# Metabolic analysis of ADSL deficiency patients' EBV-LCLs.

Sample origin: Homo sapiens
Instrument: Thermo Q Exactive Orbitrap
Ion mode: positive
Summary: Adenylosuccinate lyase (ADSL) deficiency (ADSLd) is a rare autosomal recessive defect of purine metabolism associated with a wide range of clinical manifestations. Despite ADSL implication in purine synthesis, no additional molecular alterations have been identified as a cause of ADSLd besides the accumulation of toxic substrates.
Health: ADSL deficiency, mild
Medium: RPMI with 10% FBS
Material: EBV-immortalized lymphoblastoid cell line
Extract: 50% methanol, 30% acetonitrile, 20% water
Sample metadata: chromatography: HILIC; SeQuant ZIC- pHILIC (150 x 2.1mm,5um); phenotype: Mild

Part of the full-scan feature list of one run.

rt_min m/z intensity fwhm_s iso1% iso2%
17.16 162.984 1.0e5 122 - -
17.16 117.091 9.6e4 128 - -
17.16 204.123 9.4e4 124 - -
17.16 185.117 9.2e4 221 - -
17.16 211.133 8.5e4 131 - -
17.16 177.112 8.3e4 34 - -
17.29 98.984 3.9e5 6 - -
17.29 237.170 7.9e4 119 - -
17.31 167.107 1.2e5 331 - -
17.31 167.082 9.1e4 17 - -
17.35 269.111 7.9e4 126 - -
17.38 188.128 1.1e5 327 - -
17.38 318.264 1.1e5 167 - -
17.40 250.051 5.7e5 111 - -
17.40 223.096 9.9e4 243 - -
17.40 153.091 9.1e4 80 - -
17.42 140.021 1.7e5 229 - -
17.42 167.013 8.7e4 130 - -
17.44 98.984 4.2e5 27 - -
17.44 212.085 2.2e5 113 - -
17.44 828.422 9.9e4 33 - -
17.44 115.075 9.4e4 301 - -
17.44 212.109 8.2e4 29 - -
17.50 172.133 1.1e5 295 - -
17.50 306.254 8.9e4 236 - -
17.52 167.080 1.0e5 38 - -
17.52 140.071 9.9e4 39 - -
17.55 143.040 2.4e5 102 - -
17.55 116.002 7.8e4 118 - -
17.59 130.967 9.4e4 181 - -
17.63 709.647 9.9e4 29 - -
17.72 228.084 1.3e5 117 - -
17.72 179.107 9.8e4 184 - -
17.74 332.005 2.4e5 350 - -
17.78 476.306 1.6e5 398 - -
17.80 89.107 1.5e5 37 - -
17.84 98.984 4.0e5 5 - -
17.90 122.006 1.0e5 15 - -
17.93 98.984 3.7e5 14 - -
17.95 106.972 9.2e5 6 - -
17.95 137.984 5.2e5 61 - -
17.95 179.010 1.0e5 51 - -
17.97 350.230 9.0e4 26 - -
17.97 183.975 8.2e4 16 - -
17.99 136.950 3.7e5 28 - -
17.99 352.984 9.9e4 26 - -
17.99 128.933 8.6e4 16 - -
18.01 266.897 1.5e5 10 - -
18.01 168.952 1.4e5 15 - -
18.01 177.976 9.3e4 19 - -
18.03 268.893 6.1e5 23 - -
18.03 203.956 4.6e5 28 - -
18.03 128.913 3.7e5 10 - -
18.03 162.929 3.7e5 29 - -
18.03 128.945 3.4e5 10 - -
18.03 348.990 3.1e5 30 - -
18.03 173.078 2.9e5 29 - -
18.03 226.936 2.2e5 21 - -
18.03 374.857 2.2e5 19 - -
18.03 96.957 1.8e5 42 - -
18.03 257.136 1.2e5 24 - -
18.03 206.943 9.2e4 18 - -
18.03 199.094 8.9e4 25 - -
18.03 296.051 8.5e4 20 - -
18.05 128.957 8.2e5 16 - -
18.05 215.125 5.7e5 38 - -
18.05 239.089 4.5e5 33 - -
18.05 350.987 2.6e5 30 - -
18.05 166.975 2.3e5 18 - -
18.05 261.131 1.7e5 31 - -
18.05 611.868 1.5e5 13 - -
18.05 253.059 1.4e5 18 - -
18.05 359.922 1.2e5 11 - -
18.05 393.209 9.9e4 14 - -
18.05 747.829 9.6e4 10 - -
18.05 358.880 8.3e4 15 - -
18.05 209.942 7.9e4 6 - -
18.07 128.969 7.2e5 15 - -
18.07 884.795 4.2e5 11 - -
18.07 614.811 3.3e5 13 - -
18.07 140.971 2.9e5 30 - -
18.07 674.838 1.4e5 6 - -
18.07 842.801 1.3e5 11 - -
18.07 236.933 1.2e5 13 - -
18.07 213.110 1.2e5 20 - -
18.07 139.112 8.2e4 18 - -
18.07 727.820 8.0e4 14 - -
18.09 314.903 8.4e5 14 - -
18.09 486.838 7.2e5 13 - -
18.09 212.033 7.1e5 16 - -
18.09 209.973 5.6e5 15 - -
18.09 530.829 4.9e5 13 - -
18.09 147.998 4.7e5 20 - -
18.09 738.811 4.3e5 11 - -
18.09 308.886 3.5e5 19 - -
18.09 420.867 2.7e5 13 - -
18.09 186.944 2.5e5 24 - -
18.09 186.957 2.5e5 18 - -
18.09 140.068 2.2e5 24 - -
18.09 242.914 2.2e5 19 - -
18.09 414.850 1.7e5 18 - -
18.09 305.157 1.5e5 20 - -
18.09 349.183 1.4e5 25 - -
18.09 252.025 1.0e5 14 - -
18.09 873.802 9.2e4 5 - -
18.11 694.847 9.9e5 13 11 -
18.11 169.980 8.2e5 16 - -
18.11 185.115 3.5e5 18 - -
18.11 273.167 2.9e5 37 - -
18.11 862.812 2.7e5 10 - -
18.11 256.059 2.3e5 21 - -
18.11 226.904 2.0e5 21 - -
18.11 180.964 1.8e5 23 - -
18.11 152.948 1.5e5 24 - -
18.11 811.801 1.0e5 10 - -
18.11 190.954 8.9e4 11 - -
18.11 243.948 7.9e4 25 - -
18.13 508.847 7.5e5 13 - -
18.13 654.829 7.3e5 13 - -
18.13 800.812 6.6e5 13 16 -
18.13 778.830 6.2e5 13 15 -
18.13 592.829 6.1e5 13 - -
18.13 676.811 4.5e5 11 - -
18.13 636.793 3.6e5 11 - -
18.13 698.793 3.0e5 11 - -
18.13 822.794 3.0e5 10 - -
18.13 398.885 2.3e5 14 - -
18.13 592.803 2.2e5 9 - -
18.13 758.820 1.6e5 10 - -
18.13 760.792 1.5e5 9 - -
18.13 782.774 1.5e5 8 - -
18.13 171.099 1.4e5 6 - -
18.13 804.756 1.0e5 9 - -
18.13 253.962 1.0e5 14 - -
18.13 612.870 9.5e4 5 - -
18.13 216.129 9.2e4 19 - -
18.13 360.923 8.7e4 10 - -
18.15 552.810 6.7e5 11 - -
18.15 128.939 6.6e5 15 - -
18.15 78.956 5.5e5 5 - -
18.15 128.961 3.0e5 14 - -
18.15 354.895 2.8e5 14 - -
18.15 102.974 2.5e5 13 - -
18.15 234.930 2.0e5 13 - -
18.15 658.773 1.6e5 11 - -
18.15 720.774 1.2e5 13 - -
18.15 142.967 1.1e5 14 - -
18.15 685.828 9.6e4 7 - -
18.15 234.882 8.6e4 15 - -
18.15 502.812 8.5e4 11 - -
18.18 297.921 3.8e5 15 - -
18.18 157.083 3.3e5 19 - -
18.18 104.008 3.3e5 19 - -
18.18 128.914 3.2e5 14 - -
18.18 168.939 2.4e5 16 - -
18.18 298.922 1.9e5 16 - -
18.18 128.972 1.7e5 15 - -
18.18 292.908 1.6e5 20 - -
18.18 484.895 9.5e4 10 - -
18.18 608.802 8.4e4 9 - -
18.20 128.960 4.3e5 18 - -
18.20 98.984 2.8e5 14 - -
18.20 229.141 1.8e5 29 - -
18.20 670.803 1.4e5 9 - -
18.20 227.125 1.4e5 19 - -
18.20 794.802 1.0e5 6 - -
18.20 398.873 1.0e5 8 - -
18.22 114.091 8.5e5 16 - -
18.22 542.857 6.5e5 11 - -
18.22 564.839 3.5e5 13 - -
18.22 502.839 3.0e5 10 - -
18.22 648.821 2.9e5 10 - -
18.22 626.839 2.5e5 9 - -
18.22 586.820 1.6e5 11 - -
18.22 710.821 1.4e5 9 - -
18.22 128.973 1.4e5 10 - -
18.22 524.821 1.3e5 8 - -
18.22 84.911 1.2e5 13 - -
18.22 336.872 1.1e5 8 - -
18.22 816.784 1.0e5 13 - -
18.22 201.110 9.7e4 14 - -
18.22 352.875 9.4e4 18 - -
18.22 243.120 8.7e4 6 - -
18.22 568.783 8.5e4 9 - -
18.24 396.874 8.2e5 10 - -
18.24 356.856 7.7e5 11 - -
18.24 418.857 4.8e5 10 - -
18.24 480.857 4.5e5 10 - -
18.24 396.848 3.9e5 11 - -
18.24 440.839 2.5e5 11 - -
18.24 462.820 2.4e5 10 - -
18.24 458.875 1.9e5 9 - -
18.24 732.803 1.7e5 11 - -
18.24 120.972 1.2e5 33 - -
18.24 314.890 9.8e4 9 - -
18.26 268.902 8.3e5 13 - -
18.26 224.912 5.3e5 11 - -
18.26 228.007 1.7e5 18 - -
18.26 292.882 1.5e5 11 - -
18.28 228.910 5.9e5 12 - -
